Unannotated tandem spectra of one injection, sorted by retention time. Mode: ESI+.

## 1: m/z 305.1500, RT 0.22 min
ProductMz: 122.9245 169.9858 237.0691 106.9507 191.0765
I: 1.000 0.783 0.306 0.162 0.157

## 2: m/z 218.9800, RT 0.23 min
ProductMz: 159.0505 177.0611 218.9839 62.9821 151.9512 200.9734 190.9884 84.0810 156.8853 172.0274
I: 1.000 0.697 0.688 0.161 0.156 0.147 0.067 0.066 0.065 0.048

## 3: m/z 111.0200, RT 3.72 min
ProductMz: 88.0042 70.9581 97.0094 87.0040 69.9342 70.9420 88.9685 89.0020 55.9349 88.9524
I: 1.000 0.763 0.466 0.301 0.234 0.231 0.228 0.189 0.111 0.110

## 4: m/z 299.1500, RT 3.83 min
ProductMz: 299.1463 235.8702 225.8865 207.8752 98.0534 237.7647 71.0405 92.0243 139.9520 74.8743
I: 1.000 0.125 0.073 0.069 0.055 0.052 0.052 0.048 0.048 0.043

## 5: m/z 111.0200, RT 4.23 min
ProductMz: 88.0043 70.9581 97.0095 87.0040 70.9421 88.9685 69.9343 89.0019 55.9349 88.9524
I: 1.000 0.647 0.367 0.326 0.228 0.208 0.184 0.158 0.085 0.084

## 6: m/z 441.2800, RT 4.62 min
ProductMz: 441.2838 269.1355 323.1458 169.0470 297.1320 353.1577 97.0263 156.0398 96.0182 267.1203
I: 1.000 0.261 0.185 0.119 0.068 0.067 0.036 0.036 0.034 0.031

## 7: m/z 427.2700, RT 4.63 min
ProductMz: 427.2650 381.1544 208.4511 77.5167 81.2681
I: 1.000 0.020 0.014 0.013 0.012

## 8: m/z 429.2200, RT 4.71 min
ProductMz: 429.2244 410.2893 207.8295 100.9645
I: 1.000 0.036 0.023 0.022

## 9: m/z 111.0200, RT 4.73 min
ProductMz: 88.0043 87.0041 70.9581 97.0095 70.9421 88.9683 69.9343 77.9988 89.0020 88.9524
I: 1.000 0.688 0.598 0.376 0.318 0.207 0.180 0.155 0.152 0.109

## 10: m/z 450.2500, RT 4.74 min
ProductMz: 450.2534 319.1513 349.1272 151.8298 62.0690
I: 1.000 0.561 0.135 0.111 0.109

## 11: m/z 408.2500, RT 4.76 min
ProductMz: 408.2442 129.0546 337.3129 93.0700 52.0141 56.0089
I: 1.000 0.177 0.092 0.089 0.068 0.062

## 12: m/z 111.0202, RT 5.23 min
ProductMz: 87.0042 88.0043 97.0096 70.9582 70.9421 77.9990 89.0020 88.9685 69.9343 88.9525
I: 1.000 0.859 0.355 0.345 0.298 0.190 0.167 0.122 0.090 0.087

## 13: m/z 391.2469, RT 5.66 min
ProductMz: 391.2466 351.1883 381.4406 369.1892 387.9072 110.9457 221.0589 272.1960 110.0726 79.0541
I: 1.000 0.099 0.091 0.089 0.082 0.081 0.079 0.074 0.072 0.070

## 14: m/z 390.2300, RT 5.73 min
ProductMz: 390.2323 349.1447 353.7891 56.9291 125.8938 75.9390
I: 1.000 0.094 0.086 0.076 0.073 0.064

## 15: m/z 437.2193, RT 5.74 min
ProductMz: 277.1048 140.0307 106.0904 115.9586 128.0788 66.0254
I: 1.000 0.160 0.152 0.149 0.121 0.119

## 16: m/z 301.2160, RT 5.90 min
ProductMz: 301.2149 131.0857 240.1003 117.0697 157.1011 237.9094 81.0701 184.0731 119.0864 86.0967
I: 1.000 0.151 0.143 0.138 0.117 0.115 0.110 0.107 0.103 0.096

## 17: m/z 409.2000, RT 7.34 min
ProductMz: 335.1663 333.1523 336.1695 331.1356 409.2003
I: 1.000 0.222 0.165 0.096 0.041

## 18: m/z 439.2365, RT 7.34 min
ProductMz: 319.1942 337.2047 89.0596 320.1980 338.2088 393.2318 133.0867
I: 1.000 0.703 0.154 0.123 0.103 0.094 0.071

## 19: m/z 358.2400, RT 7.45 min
ProductMz: 317.1788 335.1890 358.2430 318.1815
I: 1.000 0.161 0.101 0.060

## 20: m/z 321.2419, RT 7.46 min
ProductMz: 321.2406 137.1515 71.0859
I: 1.000 0.047 0.037

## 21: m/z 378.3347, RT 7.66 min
ProductMz: 378.3344 371.1545 101.9807 78.8988
I: 1.000 0.030 0.027 0.025

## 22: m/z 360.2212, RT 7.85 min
ProductMz: 319.1940 337.2043 320.1993 338.2099
I: 1.000 0.747 0.102 0.091

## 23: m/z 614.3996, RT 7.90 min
ProductMz: 334.1588 55.9349 278.0969 71.9296 90.9476 332.1420 72.9373 295.0992 335.1643 277.0901
I: 1.000 0.316 0.187 0.095 0.089 0.082 0.076 0.074 0.067 0.062

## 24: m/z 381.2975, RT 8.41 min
ProductMz: 381.2968 187.0058 189.0062 185.0099 341.1782 205.0165 176.9849 191.0010 203.0223 340.1889
I: 1.000 0.168 0.103 0.097 0.093 0.091 0.089 0.084 0.061 0.056

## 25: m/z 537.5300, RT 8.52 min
ProductMz: 282.2792 281.2948 299.3035 275.8411 272.9518 86.9683 408.8482
I: 1.000 0.288 0.111 0.074 0.073 0.070 0.066

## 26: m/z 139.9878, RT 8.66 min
ProductMz: 116.9719 57.9352 98.9613 139.9879
I: 1.000 0.189 0.089 0.040

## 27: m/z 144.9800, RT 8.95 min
ProductMz: 121.9661 62.9294 103.9555
I: 1.000 0.196 0.119

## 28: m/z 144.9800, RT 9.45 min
ProductMz: 121.9661 62.9294 103.9556 144.9821
I: 1.000 0.196 0.128 0.042

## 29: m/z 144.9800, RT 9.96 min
ProductMz: 121.9661 62.9294 103.9555
I: 1.000 0.173 0.127

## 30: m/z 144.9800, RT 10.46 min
ProductMz: 121.9661 62.9295 103.9555 144.9825
I: 1.000 0.181 0.124 0.041

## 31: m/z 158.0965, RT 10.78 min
ProductMz: 158.0963 90.9767 117.9592 137.0435 52.0279
I: 1.000 0.474 0.064 0.046 0.037

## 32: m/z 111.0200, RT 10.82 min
ProductMz: 70.0654 88.0042 83.0609
I: 1.000 0.135 0.130

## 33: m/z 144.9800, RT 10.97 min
ProductMz: 121.9661 62.9295 103.9555 144.9823
I: 1.000 0.206 0.125 0.041

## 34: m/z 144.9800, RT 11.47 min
ProductMz: 121.9662 62.9295 103.9555 144.9823
I: 1.000 0.169 0.103 0.045

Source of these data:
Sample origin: Mus musculus
Mass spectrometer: Q Exactive
Method: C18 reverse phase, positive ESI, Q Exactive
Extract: methanol-water (1:1)
Material: uterus
Sex: female
Study: ABX 3D Mouse Plates 17-21
